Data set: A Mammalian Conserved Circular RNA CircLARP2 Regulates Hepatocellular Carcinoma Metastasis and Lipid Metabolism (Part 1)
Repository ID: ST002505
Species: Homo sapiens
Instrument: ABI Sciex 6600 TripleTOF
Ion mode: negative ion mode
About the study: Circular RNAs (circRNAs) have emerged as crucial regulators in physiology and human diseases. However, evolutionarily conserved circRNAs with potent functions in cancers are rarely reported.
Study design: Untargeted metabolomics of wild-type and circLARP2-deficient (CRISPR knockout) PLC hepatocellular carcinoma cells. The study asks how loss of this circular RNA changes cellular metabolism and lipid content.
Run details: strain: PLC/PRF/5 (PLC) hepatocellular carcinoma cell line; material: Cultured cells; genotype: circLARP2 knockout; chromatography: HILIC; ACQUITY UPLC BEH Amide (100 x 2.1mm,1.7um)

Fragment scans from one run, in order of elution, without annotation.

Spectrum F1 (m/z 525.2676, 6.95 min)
strong (>30%): 525.266
medium (5-30%): 59.012 97.037 126.025 129.020 145.095 155.041 167.014 195.049 211.107 215.146 276.966 290.037 301.149 352.229 451.261 495.243 495.268 496.253 507.260

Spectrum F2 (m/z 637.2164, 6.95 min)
strong (>30%): 307.118
medium (5-30%): 119.031 160.064 375.031 632.033 637.215
weak (<5%): 142.044 220.082 225.090 308.104 329.094 375.061 632.054

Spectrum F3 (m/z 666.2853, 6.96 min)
strong (>30%): 307.111
medium (5-30%): 119.032 307.126 308.124 375.034 400.155 400.172 520.225 622.229 632.008 636.261 649.235

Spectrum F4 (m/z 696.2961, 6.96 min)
strong (>30%): 475.196 696.291
medium (5-30%): 114.024 154.063 254.115 254.131 307.101 346.054 375.034 408.018 429.036 540.047 664.081 664.113 666.070 666.117 666.241 666.291 666.310 667.246

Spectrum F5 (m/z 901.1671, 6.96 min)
strong (>30%): 254.113 475.196 696.287
medium (5-30%): 572.115 696.135 696.176 696.328 697.322 841.870

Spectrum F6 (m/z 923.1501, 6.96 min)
strong (>30%): 923.146
medium (5-30%): 572.115 679.072 696.161 696.268 696.305 765.049 863.042 863.852 901.146 901.172 901.201 901.214 902.138

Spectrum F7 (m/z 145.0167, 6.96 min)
strong (>30%): 56.995 60.996

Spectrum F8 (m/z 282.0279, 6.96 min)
strong (>30%): 96.961 176.038

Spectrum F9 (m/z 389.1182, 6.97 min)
strong (>30%): 59.017 86.020 100.034 113.031 119.034 160.057 185.055 329.099

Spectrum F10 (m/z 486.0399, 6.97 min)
strong (>30%): 154.065 156.063 176.038 200.933 309.119 321.995 346.067 403.924 407.990 408.007 468.025

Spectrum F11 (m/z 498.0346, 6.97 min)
strong (>30%): 154.061 321.116 321.138
medium (5-30%): 119.031 160.061 225.100 307.104 337.993

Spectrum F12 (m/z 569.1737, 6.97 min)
strong (>30%): 225.094 321.131
medium (5-30%): 96.969 154.056 226.101 238.988 307.113 437.894 509.018 569.181

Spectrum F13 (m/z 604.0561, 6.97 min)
strong (>30%): 225.098 604.057
medium (5-30%): 226.099 281.081 367.055 382.109 384.960 402.985 522.099

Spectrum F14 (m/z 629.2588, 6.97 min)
strong (>30%): 225.092 305.009 307.108 321.118 604.057 611.269

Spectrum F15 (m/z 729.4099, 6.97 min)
strong (>30%): 225.092 641.343 667.369 669.992 685.381 685.399 720.290

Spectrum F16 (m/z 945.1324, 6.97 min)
strong (>30%): 225.107 945.146
medium (5-30%): 154.065 729.351 729.381 729.411 885.164 885.858

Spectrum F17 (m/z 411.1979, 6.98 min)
strong (>30%): 78.958 111.018 132.058 145.100 154.070 158.131 167.038 176.049 221.144 223.008 225.101 246.985 247.073 295.197 329.084 337.190 381.179 381.190

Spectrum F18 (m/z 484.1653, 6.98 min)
strong (>30%): 154.060 307.118 329.091
medium (5-30%): 89.023 100.040 119.034 160.064 176.042 225.098
weak (<5%): 59.011 86.026 101.025 112.037 142.044 282.151 308.114 381.187

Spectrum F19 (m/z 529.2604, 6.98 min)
strong (>30%): 119.035 154.061 307.113 485.262 485.281 529.254
medium (5-30%): 115.005 182.047 225.096 329.076 355.197 370.168 485.219 486.188 486.259

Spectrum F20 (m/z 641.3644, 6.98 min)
strong (>30%): 641.358
medium (5-30%): 225.098 611.342
weak (<5%): 95.971 154.058 307.131 315.159 525.237 555.205 556.000 597.215 597.332

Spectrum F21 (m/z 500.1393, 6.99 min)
strong (>30%): 211.030 228.066 328.126 372.153 492.199
medium (5-30%): 131.039 146.043 153.064 167.043 175.063 176.033 184.060 210.084 225.098 228.053 245.085 268.094 271.091 272.086 354.133 391.144 448.163

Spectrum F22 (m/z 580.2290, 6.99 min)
strong (>30%): 179.056 221.069 281.090 341.106 383.118
medium (5-30%): 89.026 119.031 161.045 251.076 282.085 384.109 425.127 426.130 443.152 563.020 580.237
weak (<5%): 101.026 113.024 142.048 142.059 197.100 280.200

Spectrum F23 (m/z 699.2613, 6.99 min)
strong (>30%): 179.054 281.081 341.108 383.110 425.124 443.144
medium (5-30%): 154.068 221.063 225.105 340.032 342.108 425.104 444.135 580.206 580.244 655.261
weak (<5%): 119.032 131.046 161.045 180.054 197.090 222.067

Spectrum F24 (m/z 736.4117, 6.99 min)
strong (>30%): 154.058 179.058 190.019 281.095 341.113 342.108 342.137 383.094 425.127 443.150 699.353 700.353

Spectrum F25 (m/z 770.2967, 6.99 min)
strong (>30%): 225.096
medium (5-30%): 341.100 770.306
weak (<5%): 154.067 443.126 736.400

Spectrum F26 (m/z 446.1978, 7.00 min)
strong (>30%): 145.098 154.054 207.030 207.042 225.046 226.054 255.153 269.086 282.002 354.199 386.161 386.177 402.080 428.172 446.204

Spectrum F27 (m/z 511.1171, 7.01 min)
strong (>30%): 61.987 113.023 160.004 179.051 254.073 304.063

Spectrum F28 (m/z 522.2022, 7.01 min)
strong (>30%): 104.034 132.024 302.096 328.118 358.113 358.129 406.235 418.007 478.178

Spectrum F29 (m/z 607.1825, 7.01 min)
strong (>30%): 61.987
medium (5-30%): 607.187
weak (<5%): 179.047 281.081 341.105

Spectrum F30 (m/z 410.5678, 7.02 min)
strong (>30%): 78.959 118.049 132.055 134.045
medium (5-30%): 145.098 160.967 207.036 264.151 330.967 357.093 381.184 395.103 408.004

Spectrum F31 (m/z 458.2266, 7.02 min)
strong (>30%): 115.050 145.063 428.215
medium (5-30%): 97.042 114.054 127.050 128.034 167.074 180.111 180.118 197.096 239.153 242.151 283.146 312.192 313.146 325.144 343.156 354.218 398.201 428.186 440.205

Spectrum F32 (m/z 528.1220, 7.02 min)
strong (>30%): 115.048 145.063 258.039 280.017 458.222
medium (5-30%): 98.025 99.058 131.049 146.038 153.003 154.058 171.004 176.046 180.115 184.112 269.079 313.136 313.154 354.218 413.269 428.207 459.209

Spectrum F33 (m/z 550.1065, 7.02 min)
strong (>30%): 171.011 258.039 528.310
medium (5-30%): 225.094 247.091 280.007 468.065

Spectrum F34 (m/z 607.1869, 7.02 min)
strong (>30%): 61.989
medium (5-30%): 341.108
weak (<5%): 179.054 281.083 383.113 425.127

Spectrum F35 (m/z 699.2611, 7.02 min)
strong (>30%): 61.990 281.092 341.108 383.118 425.127 443.135
medium (5-30%): 61.995 154.066 155.039 179.054 225.100 251.067 383.093 607.176 655.271 699.260

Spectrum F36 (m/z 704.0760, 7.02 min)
strong (>30%): 704.080
medium (5-30%): 111.018 141.015 150.040 154.060 281.095 337.048 341.105 343.153 344.047 383.118 425.116 585.077 644.172

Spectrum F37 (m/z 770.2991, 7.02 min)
strong (>30%): 225.100
medium (5-30%): 154.066 226.099 341.105 381.097 383.126 443.129 462.174 672.067 689.090 704.047 704.061 709.987 770.290

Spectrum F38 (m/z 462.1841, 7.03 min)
strong (>30%): 145.063 242.080 342.142
medium (5-30%): 96.008 104.035 113.037 127.054 128.034 171.040 179.043 196.077 201.053 300.048 301.115 325.116 462.189
weak (<5%): 74.025 78.954 84.046 99.055 132.032 358.174

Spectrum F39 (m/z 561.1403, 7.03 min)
strong (>30%): 145.059 225.050 269.079 342.142 462.177
medium (5-30%): 113.031 127.044 171.007 179.049 193.059 207.038 207.050 241.008 242.072 242.091 258.039 269.021 301.107 462.198 473.082 517.111 517.249

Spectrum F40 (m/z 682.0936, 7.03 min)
strong (>30%): 682.085
medium (5-30%): 111.022 240.093 337.046 398.986 461.156 461.177 556.003 564.234 570.096 570.117
weak (<5%): 114.018 344.023 344.047 399.006 461.207 490.205 493.992 531.039 534.214 555.983 564.214

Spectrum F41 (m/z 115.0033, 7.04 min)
strong (>30%): 97.923

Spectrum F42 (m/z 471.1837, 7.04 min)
strong (>30%): 154.059 351.138
medium (5-30%): 190.060 234.052 251.080 454.152 471.186
weak (<5%): 96.010 109.040 334.124

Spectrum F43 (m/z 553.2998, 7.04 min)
strong (>30%): 154.061 251.074 251.089 553.299
medium (5-30%): 137.033 153.069 171.075 181.102 190.058 225.079 327.207 339.164 351.141 381.140 427.230 438.223 471.171 509.265 521.245 521.273

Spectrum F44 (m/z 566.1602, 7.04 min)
strong (>30%): 61.985 113.028 553.293 554.212
medium (5-30%): 142.049 160.007 171.002 171.075 327.197 553.309 554.229

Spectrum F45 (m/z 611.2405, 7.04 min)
strong (>30%): 119.037 211.001 220.084 390.144
medium (5-30%): 100.038 160.057 190.042 307.049 346.158 553.283

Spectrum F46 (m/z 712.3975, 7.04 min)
strong (>30%): 712.389
medium (5-30%): 119.032 421.158 611.237 652.350 680.094 682.393

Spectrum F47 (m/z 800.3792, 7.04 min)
strong (>30%): 800.384
medium (5-30%): 247.097 464.754 671.338 702.090 712.276 712.366 712.381 713.387 756.349 756.376 797.913

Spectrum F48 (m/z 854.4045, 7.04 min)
strong (>30%): 854.412
medium (5-30%): 309.123 672.027 792.034 800.344 800.376

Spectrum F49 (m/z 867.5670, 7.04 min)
strong (>30%): 321.118 770.016 800.368 823.498 823.574 854.362 854.391 854.416 854.477 864.801

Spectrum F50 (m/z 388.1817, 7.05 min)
strong (>30%): 86.020 96.011 128.033 140.035 143.044 145.056 159.008 162.006 179.039 210.086 225.037 233.084 247.025 254.073 255.075 386.012

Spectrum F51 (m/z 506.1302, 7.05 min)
strong (>30%): 171.004 197.058 258.035 285.138 342.142 386.150 421.153 435.111

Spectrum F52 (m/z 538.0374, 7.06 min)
strong (>30%): 150.042 158.916 171.004 174.975 192.987 225.048 258.035 344.031 362.046 424.013 440.058 442.029

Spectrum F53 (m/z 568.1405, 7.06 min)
strong (>30%): 272.091 304.055 306.070
medium (5-30%): 128.031 197.058 225.044 286.047 288.056 306.095 524.207

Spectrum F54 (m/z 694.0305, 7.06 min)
strong (>30%): 694.027
medium (5-30%): 366.030 650.059 650.987 651.023 672.020 672.078 672.344
weak (<5%): 344.050 429.982 520.979 560.010 612.051 649.923 650.084 672.005

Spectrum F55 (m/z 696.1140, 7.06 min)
strong (>30%): 696.106
medium (5-30%): 475.199 475.218 576.250 694.038
weak (<5%): 58.030 346.041 366.025 367.050 428.992 429.045 474.076 532.213 576.034 576.273 650.056 664.110 672.013 672.053 678.106 694.009 694.142

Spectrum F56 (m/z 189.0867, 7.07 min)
strong (>30%): 59.984 74.024 82.974 84.007 84.013 85.039 109.036 110.027

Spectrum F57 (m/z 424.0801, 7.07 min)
strong (>30%): 96.968 124.045 128.034 132.032 177.983 185.055 186.158 225.048 290.092

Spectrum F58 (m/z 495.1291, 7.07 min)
strong (>30%): 114.056 118.049 125.067 128.033 128.044 146.048 154.061 170.090 183.044 185.049 185.082 203.068 225.054 227.129 229.079 243.035 247.031 247.089 269.006 269.086 336.226 469.197

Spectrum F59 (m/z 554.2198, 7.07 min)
strong (>30%): 171.081 225.050 225.096
medium (5-30%): 142.046 179.053 258.041 269.063 473.073 473.104

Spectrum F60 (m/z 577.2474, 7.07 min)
strong (>30%): 356.159 554.209 554.229
medium (5-30%): 171.081 225.046 241.024 258.035 269.073 338.978 404.185 495.052 533.212 554.289 555.209
